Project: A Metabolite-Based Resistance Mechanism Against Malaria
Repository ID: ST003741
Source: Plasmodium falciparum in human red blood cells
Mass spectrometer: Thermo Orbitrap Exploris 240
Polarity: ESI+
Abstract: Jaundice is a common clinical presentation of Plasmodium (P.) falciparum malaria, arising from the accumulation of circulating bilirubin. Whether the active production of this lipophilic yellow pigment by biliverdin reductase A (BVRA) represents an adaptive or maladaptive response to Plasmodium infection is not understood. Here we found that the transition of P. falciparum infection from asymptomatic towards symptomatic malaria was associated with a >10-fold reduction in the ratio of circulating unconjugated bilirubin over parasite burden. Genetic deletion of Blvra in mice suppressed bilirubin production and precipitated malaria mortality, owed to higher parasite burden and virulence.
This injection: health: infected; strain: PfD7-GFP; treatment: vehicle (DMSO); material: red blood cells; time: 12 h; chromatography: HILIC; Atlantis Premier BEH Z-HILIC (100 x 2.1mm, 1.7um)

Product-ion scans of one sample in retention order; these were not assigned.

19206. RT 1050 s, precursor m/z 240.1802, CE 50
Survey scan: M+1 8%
strong [above 25% of base peak]	50.9152, 50.9870, 89.0596, 105.2543, 149.3739

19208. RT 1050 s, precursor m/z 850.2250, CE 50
strong [above 25% of base peak]	448.3300, 537.5215

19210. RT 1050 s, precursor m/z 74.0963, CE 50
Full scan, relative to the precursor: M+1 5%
strong [above 25% of base peak]	74.0963
weak [below 25%]	46.0650

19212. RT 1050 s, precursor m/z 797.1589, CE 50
strong [above 25% of base peak]	654.3650, 767.4285

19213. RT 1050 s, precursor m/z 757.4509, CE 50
strong [above 25% of base peak]	654.3427

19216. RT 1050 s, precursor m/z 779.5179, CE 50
strong [above 25% of base peak]	860.3685, 2206.7537, 3048.1360

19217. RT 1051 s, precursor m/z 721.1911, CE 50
strong [above 25% of base peak]	79.9460, 84.0805, 86.0961, 96.1335, 110.0713, 120.0806, 608.5615, 651.3010

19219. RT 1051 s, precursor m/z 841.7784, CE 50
strong [above 25% of base peak]	509.4854, 637.3455, 767.4443

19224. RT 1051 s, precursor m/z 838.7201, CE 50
strong [above 25% of base peak]	94.3392, 251.2278, 277.6676, 324.2303

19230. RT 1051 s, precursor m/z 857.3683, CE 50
strong [above 25% of base peak]	444.5299, 603.2723

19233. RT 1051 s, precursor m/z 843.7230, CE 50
strong [above 25% of base peak]	754.6203

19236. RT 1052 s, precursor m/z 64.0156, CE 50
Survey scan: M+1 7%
strong [above 25% of base peak]	41.0696, 43.0907, 46.8135, 51.8823, 58.1351

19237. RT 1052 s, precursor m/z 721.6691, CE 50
strong [above 25% of base peak]	77.9974, 84.0803, 106.8983, 110.0712, 132.8339, 419.1750

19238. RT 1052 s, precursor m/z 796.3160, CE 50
strong [above 25% of base peak]	84.0806, 86.0965, 110.0715, 480.1535

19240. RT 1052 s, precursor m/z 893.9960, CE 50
strong [above 25% of base peak]	675.5792

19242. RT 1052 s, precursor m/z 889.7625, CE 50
strong [above 25% of base peak]	110.0711
weak [below 25%]	102.4149, 120.0807, 153.0806, 167.5542

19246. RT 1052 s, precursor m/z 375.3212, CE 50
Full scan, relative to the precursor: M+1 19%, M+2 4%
strong [above 25% of base peak]	65.2409, 65.4078, 112.5871, 195.0553, 211.0546

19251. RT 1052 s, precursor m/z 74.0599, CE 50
strong [above 25% of base peak]	46.0650

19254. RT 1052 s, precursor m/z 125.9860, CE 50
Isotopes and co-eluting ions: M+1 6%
strong [above 25% of base peak]	50.5649, 55.7839, 108.0447

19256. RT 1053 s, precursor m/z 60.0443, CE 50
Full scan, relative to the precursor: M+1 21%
strong [above 25% of base peak]	43.0178, 60.0443
weak [below 25%]	42.0337

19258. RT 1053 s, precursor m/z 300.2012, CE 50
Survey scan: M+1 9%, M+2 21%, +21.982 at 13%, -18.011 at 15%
strong [above 25% of base peak]	55.4071, 61.2681, 66.9152, 76.2392, 80.6825, 89.0598, 92.5413, 147.2023, 213.5189, 228.4267, 236.0873

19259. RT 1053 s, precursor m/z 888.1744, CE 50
strong [above 25% of base peak]	147.8571, 356.0337, 820.1836, 834.7532

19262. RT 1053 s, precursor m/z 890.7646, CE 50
strong [above 25% of base peak]	553.7911, 654.3639, 767.4448, 820.4871

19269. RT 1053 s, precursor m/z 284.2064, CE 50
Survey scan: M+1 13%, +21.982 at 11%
strong [above 25% of base peak]	67.1490, 73.0441, 94.7338

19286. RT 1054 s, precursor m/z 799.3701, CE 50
strong [above 25% of base peak]	84.0808, 86.0965, 110.0714, 131.1571, 284.8539, 379.6551

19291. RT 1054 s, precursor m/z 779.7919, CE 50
strong [above 25% of base peak]	655.5950

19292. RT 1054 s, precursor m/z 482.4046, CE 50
strong [above 25% of base peak]	55.1066, 61.4044, 82.9497, 98.8052, 151.8640, 221.3298, 231.3718

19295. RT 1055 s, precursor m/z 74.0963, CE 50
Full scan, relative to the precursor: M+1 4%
strong [above 25% of base peak]	74.0963
weak [below 25%]	46.0650

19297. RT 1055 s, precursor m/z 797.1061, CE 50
strong [above 25% of base peak]	887.2414, 1585.2296, 2721.4570

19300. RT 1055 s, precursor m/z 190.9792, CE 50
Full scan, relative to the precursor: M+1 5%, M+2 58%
strong [above 25% of base peak]	46.2936, 58.2028, 72.5850, 105.9635

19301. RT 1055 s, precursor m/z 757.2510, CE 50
strong [above 25% of base peak]	84.0811, 96.8593, 110.0715, 120.0813, 136.0766, 174.1882, 392.0922, 564.5046

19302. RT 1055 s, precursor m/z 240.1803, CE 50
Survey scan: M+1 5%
strong [above 25% of base peak]	52.8149, 55.6571, 66.2826, 70.4171, 91.1706, 135.3293, 184.7234

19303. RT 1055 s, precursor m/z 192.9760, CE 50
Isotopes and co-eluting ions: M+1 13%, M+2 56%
strong [above 25% of base peak]	55.7829, 77.5834, 93.8499, 107.9595, 172.2510

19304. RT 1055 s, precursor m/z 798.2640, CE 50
strong [above 25% of base peak]	112.1858, 112.9181, 113.2846, 123.2576, 130.6337, 132.8181, 158.6929, 518.8846, 530.2160

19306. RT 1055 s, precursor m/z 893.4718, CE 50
strong [above 25% of base peak]	597.6923

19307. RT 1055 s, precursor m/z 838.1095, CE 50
strong [above 25% of base peak]	123.1394, 360.6584, 551.4554, 797.0046

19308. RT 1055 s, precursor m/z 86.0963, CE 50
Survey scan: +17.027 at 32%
strong [above 25% of base peak]	44.9690, 86.0964

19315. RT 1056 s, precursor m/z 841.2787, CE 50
strong [above 25% of base peak]	477.0220, 492.0502, 794.7903

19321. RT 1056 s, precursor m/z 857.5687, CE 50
strong [above 25% of base peak]	422.1794, 422.5752, 441.0069, 446.6411, 463.8583, 501.1596, 504.8620, 522.2614, 553.2342, 565.0978, 599.6279, 609.7452, 626.5170, 628.2269, 636.6324, 742.2817, 789.5429, 855.4635

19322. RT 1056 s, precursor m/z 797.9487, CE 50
strong [above 25% of base peak]	84.0806, 110.0712, 279.8873, 385.4587, 391.1814, 636.4754

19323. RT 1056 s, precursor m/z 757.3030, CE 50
strong [above 25% of base peak]	84.0808, 110.0711, 120.0811, 340.1113, 381.3590, 389.3910, 579.0568, 617.1199

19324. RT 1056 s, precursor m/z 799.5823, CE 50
strong [above 25% of base peak]	94.1383, 119.9691, 120.5400, 142.4409, 251.5840, 634.0914

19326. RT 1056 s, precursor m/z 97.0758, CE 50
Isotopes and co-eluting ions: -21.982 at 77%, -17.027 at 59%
strong [above 25% of base peak]	97.0759
weak [below 25%]	69.0930, 84.6488

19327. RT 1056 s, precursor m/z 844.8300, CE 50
strong [above 25% of base peak]	179.9871, 472.8341, 616.8186

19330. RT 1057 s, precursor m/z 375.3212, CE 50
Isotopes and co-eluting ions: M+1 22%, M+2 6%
strong [above 25% of base peak]	51.6558, 79.8597, 126.8252

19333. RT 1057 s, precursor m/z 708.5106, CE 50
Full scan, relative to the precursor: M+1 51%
strong [above 25% of base peak]	327.0781, 383.1401, 439.2010, 495.2682, 551.3259, 607.3863
weak [below 25%]	621.8145

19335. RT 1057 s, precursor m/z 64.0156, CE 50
strong [above 25% of base peak]	47.7334, 60.0011, 61.5223

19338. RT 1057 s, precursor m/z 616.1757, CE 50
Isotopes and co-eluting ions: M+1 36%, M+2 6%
strong [above 25% of base peak]	497.1422, 498.1462, 557.1633, 616.1787
weak [below 25%]	84.0546, 110.0876, 313.0830, 362.3748, 483.1286

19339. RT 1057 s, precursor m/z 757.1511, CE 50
strong [above 25% of base peak]	86.7037, 95.1212, 104.8729, 115.5895, 125.6417, 130.4246, 138.7728, 193.3883, 335.9081

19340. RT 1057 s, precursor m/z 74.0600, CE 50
strong [above 25% of base peak]	46.0650

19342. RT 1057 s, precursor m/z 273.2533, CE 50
strong [above 25% of base peak]	59.8298, 68.8552, 71.6031, 83.8525, 94.1771, 108.7624, 160.0229, 162.5854, 180.0814, 209.4767

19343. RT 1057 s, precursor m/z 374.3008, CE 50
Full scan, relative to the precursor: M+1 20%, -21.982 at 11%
strong [above 25% of base peak]	50.7815, 53.7388, 54.3565, 61.8789, 65.4052, 83.0005, 132.7256, 140.6031, 281.6266

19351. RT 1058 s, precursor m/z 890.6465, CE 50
strong [above 25% of base peak]	563.6365, 686.6998, 711.4891

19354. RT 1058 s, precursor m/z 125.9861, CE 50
strong [above 25% of base peak]	41.3484, 43.8500, 75.3413, 108.0444, 120.1410

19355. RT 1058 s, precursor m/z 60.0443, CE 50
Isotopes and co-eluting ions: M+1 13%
strong [above 25% of base peak]	43.0177, 60.0443
weak [below 25%]	42.0336

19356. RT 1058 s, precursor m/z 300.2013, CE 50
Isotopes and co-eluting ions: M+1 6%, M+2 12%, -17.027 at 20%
strong [above 25% of base peak]	50.8192, 60.9547, 74.6020, 96.9601, 117.2284, 118.2977, 297.7021

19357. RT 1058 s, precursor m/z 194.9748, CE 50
strong [above 25% of base peak]	45.0334, 89.0597
weak [below 25%]	92.0497, 92.0922

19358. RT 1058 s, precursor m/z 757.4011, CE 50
strong [above 25% of base peak]	84.0808, 92.5563, 94.8688, 117.3080, 143.4095, 177.6824, 226.3167, 341.5911

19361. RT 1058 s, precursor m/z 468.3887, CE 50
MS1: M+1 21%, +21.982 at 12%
strong [above 25% of base peak]	83.1133, 164.2001, 333.3482, 358.9314, 362.2449

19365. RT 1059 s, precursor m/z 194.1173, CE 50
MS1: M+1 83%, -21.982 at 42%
strong [above 25% of base peak]	58.0651, 107.0494, 135.0440, 194.1167
weak [below 25%]	79.9044

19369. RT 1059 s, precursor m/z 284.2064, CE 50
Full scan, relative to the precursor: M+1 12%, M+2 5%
strong [above 25% of base peak]	53.0716, 53.2174, 60.4702, 64.0654, 72.4811, 89.7701, 109.6503

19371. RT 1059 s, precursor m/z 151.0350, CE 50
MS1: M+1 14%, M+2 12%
strong [above 25% of base peak]	45.0334, 63.9349, 68.9824, 82.0143, 100.0245, 107.9704, 128.0192

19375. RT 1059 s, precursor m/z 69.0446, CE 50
strong [above 25% of base peak]	69.0446
weak [below 25%]	41.7904, 46.4522, 58.7794, 62.3553, 63.5358

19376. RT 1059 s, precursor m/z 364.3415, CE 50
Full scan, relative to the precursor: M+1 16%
strong [above 25% of base peak]	59.9293, 86.0598, 132.1320, 212.9172

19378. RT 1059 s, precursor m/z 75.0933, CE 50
strong [above 25% of base peak]	46.0650, 47.0684, 59.8769
weak [below 25%]	56.9165

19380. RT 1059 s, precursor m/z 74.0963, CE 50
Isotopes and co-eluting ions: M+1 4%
strong [above 25% of base peak]	74.0963
weak [below 25%]	46.0650

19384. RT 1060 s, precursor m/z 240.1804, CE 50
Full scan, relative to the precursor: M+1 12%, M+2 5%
strong [above 25% of base peak]	59.8937, 63.5788, 107.9075, 123.3178, 144.4374, 233.2211

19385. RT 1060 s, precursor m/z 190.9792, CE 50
strong [above 25% of base peak]	44.0248, 56.7690, 68.1101, 94.5140, 97.4734, 101.4664, 105.9630, 157.8257, 185.6534

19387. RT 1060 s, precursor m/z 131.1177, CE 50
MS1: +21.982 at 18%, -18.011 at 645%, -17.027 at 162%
strong [above 25% of base peak]	131.1177
weak [below 25%]	88.0758

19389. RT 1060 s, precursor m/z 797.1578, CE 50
strong [above 25% of base peak]	526.0489

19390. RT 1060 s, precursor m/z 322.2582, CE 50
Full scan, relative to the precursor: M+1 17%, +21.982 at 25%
strong [above 25% of base peak]	50.2639, 50.2676, 52.8371, 54.0829, 70.8420, 89.5615, 94.6544, 148.4922, 172.2973, 186.8094, 300.2371

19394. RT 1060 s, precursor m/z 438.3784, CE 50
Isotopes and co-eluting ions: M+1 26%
strong [above 25% of base peak]	51.4592, 122.5926, 260.3684

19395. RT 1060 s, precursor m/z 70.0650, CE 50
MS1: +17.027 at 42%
strong [above 25% of base peak]	70.0650
weak [below 25%]	58.8335

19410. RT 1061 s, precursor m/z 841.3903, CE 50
strong [above 25% of base peak]	105.8890, 132.8338, 310.1603, 316.3875, 377.0924, 378.2203
